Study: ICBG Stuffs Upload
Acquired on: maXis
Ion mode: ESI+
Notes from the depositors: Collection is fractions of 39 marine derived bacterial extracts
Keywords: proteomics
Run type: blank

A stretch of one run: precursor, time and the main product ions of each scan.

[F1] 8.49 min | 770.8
-----
91.0 (24)
107.2 (24)
116.0 (22)
128.9 (20)
137.0 (28)
153.0 (21)
158.8 (21)
159.0 (90)
160.5 (20)
203.0 (21)
207.9 (29)
211.1 (22)
227.0 (100)
231.1 (22)
236.1 (23)
271.1 (20)
294.9 (34)
301.2 (45)
410.8 (23)
429.3 (21)
430.2 (22)
430.9 (30)
461.3 (30)
513.3 (21)
522.8 (22)
633.4 (22)
643.1 (22)
685.1 (22)
-----

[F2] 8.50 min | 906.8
-----
118.8 (8)
141.4 (8)
156.3 (11)
159.0 (9)
187.5 (9)
221.9 (9)
227.0 (100)
228.0 (18)
233.2 (9)
242.9 (11)
263.2 (8)
294.9 (9)
295.0 (8)
302.2 (9)
313.1 (12)
361.3 (9)
362.9 (36)
363.9 (9)
406.9 (11)
430.9 (20)
474.9 (9)
563.1 (9)
569.4 (11)
598.1 (9)
735.6 (9)
748.7 (9)
770.9 (9)
903.1 (12)
-----

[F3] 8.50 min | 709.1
-----
105.8 (42)
137.0 (49)
174.9 (48)
187.1 (46)
193.1 (51)
227.0 (57)
227.0 (44)
329.2 (42)
390.8 (39)
439.1 (96)
441.4 (40)
498.8 (40)
514.3 (40)
525.3 (40)
537.3 (48)
542.4 (43)
612.6 (39)
641.5 (47)
662.4 (43)
673.9 (53)
695.4 (40)
705.8 (100)
706.2 (49)
706.5 (41)
706.8 (47)
707.2 (62)
707.5 (58)
709.1 (49)
-----

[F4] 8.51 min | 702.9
-----
53.1 (8)
62.3 (9)
135.0 (10)
144.0 (12)
159.0 (24)
163.9 (8)
216.6 (10)
221.2 (8)
227.0 (100)
244.0 (8)
317.2 (8)
359.0 (9)
366.9 (13)
371.2 (10)
371.9 (8)
389.2 (8)
430.9 (8)
486.4 (9)
501.3 (8)
502.1 (8)
589.4 (8)
607.4 (9)
670.6 (9)
671.0 (8)
689.5 (9)
699.1 (9)
700.0 (8)
700.8 (9)
-----

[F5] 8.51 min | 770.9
-----
51.3 (11)
72.4 (10)
148.1 (10)
159.0 (79)
168.2 (13)
181.7 (11)
227.0 (100)
230.9 (18)
240.9 (12)
261.2 (10)
277.2 (11)
295.9 (10)
328.9 (10)
361.2 (11)
371.2 (21)
430.9 (16)
447.3 (11)
501.4 (11)
547.4 (12)
564.3 (11)
566.9 (13)
574.7 (10)
716.0 (11)
725.4 (11)
738.5 (10)
749.8 (12)
750.8 (11)
770.7 (20)
-----

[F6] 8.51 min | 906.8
-----
87.3 (15)
88.3 (12)
159.0 (25)
159.0 (11)
182.0 (12)
186.1 (13)
207.2 (11)
209.0 (13)
219.1 (14)
221.1 (12)
226.9 (12)
227.0 (100)
228.0 (11)
274.5 (11)
294.9 (18)
362.9 (37)
363.9 (11)
402.9 (13)
430.9 (20)
431.9 (12)
434.9 (10)
437.2 (11)
464.3 (14)
497.2 (10)
498.9 (11)
511.1 (11)
767.9 (13)
897.2 (11)
-----

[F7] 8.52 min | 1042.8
-----
49.4 (20)
49.8 (20)
91.0 (23)
141.2 (24)
159.0 (29)
160.1 (21)
171.3 (23)
174.9 (21)
227.0 (100)
227.0 (29)
243.9 (20)
294.9 (31)
303.1 (24)
321.4 (24)
371.2 (20)
372.2 (20)
381.2 (22)
388.2 (20)
412.3 (21)
430.9 (59)
495.1 (25)
498.9 (27)
506.1 (25)
507.2 (22)
570.9 (22)
634.9 (25)
723.7 (20)
743.4 (20)
-----

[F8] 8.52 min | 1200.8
-----
79.5 (56)
113.2 (48)
159.0 (48)
219.2 (33)
266.0 (43)
275.2 (40)
355.4 (55)
375.2 (35)
397.2 (32)
437.9 (44)
456.9 (37)
469.4 (32)
521.3 (37)
524.8 (41)
535.3 (38)
572.3 (32)
654.9 (37)
674.3 (47)
702.8 (32)
731.3 (32)
789.5 (33)
900.2 (36)
921.6 (51)
922.6 (47)
1013.8 (37)
1157.6 (32)
1200.8 (100)
1200.9 (47)
-----

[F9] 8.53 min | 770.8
-----
135.0 (13)
145.4 (15)
148.6 (13)
159.0 (19)
171.8 (14)
193.1 (13)
197.1 (11)
224.6 (12)
227.0 (100)
238.2 (11)
244.9 (11)
255.9 (14)
292.1 (13)
294.9 (21)
314.2 (13)
315.2 (12)
362.9 (11)
371.2 (12)
389.2 (12)
429.3 (13)
430.9 (19)
477.3 (12)
740.2 (15)
746.2 (15)
750.8 (12)
767.7 (12)
770.7 (13)
771.0 (12)
-----

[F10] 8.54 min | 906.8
-----
96.1 (18)
159.0 (21)
213.4 (16)
219.5 (15)
227.0 (100)
283.3 (16)
298.9 (14)
303.7 (16)
310.1 (16)
314.1 (16)
362.9 (48)
378.1 (15)
391.2 (16)
430.9 (28)
515.4 (15)
551.2 (18)
567.4 (14)
597.4 (17)
637.6 (22)
643.3 (14)
654.7 (16)
660.8 (15)
670.8 (17)
747.9 (14)
777.5 (14)
838.6 (15)
851.8 (14)
904.2 (14)
-----

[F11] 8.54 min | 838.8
-----
46.2 (7)
47.1 (9)
53.0 (8)
95.9 (10)
135.0 (8)
155.7 (9)
159.0 (34)
227.0 (100)
227.0 (13)
228.0 (9)
229.0 (8)
250.9 (9)
255.5 (10)
294.9 (14)
298.9 (8)
324.6 (8)
343.3 (8)
362.9 (16)
371.3 (8)
380.8 (9)
430.9 (16)
487.4 (9)
524.7 (10)
526.5 (9)
627.5 (8)
773.9 (8)
817.9 (10)
838.6 (8)
-----

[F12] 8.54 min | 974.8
-----
159.0 (30)
213.7 (18)
226.9 (100)
288.9 (19)
294.9 (14)
327.2 (17)
351.1 (15)
352.8 (15)
362.9 (52)
364.9 (14)
399.3 (15)
412.2 (15)
430.9 (41)
431.9 (15)
498.9 (30)
500.9 (16)
502.9 (14)
566.9 (19)
573.8 (14)
605.4 (14)
636.5 (14)
655.2 (14)
709.4 (14)
734.8 (17)
739.8 (14)
775.0 (14)
807.4 (18)
968.2 (14)
-----
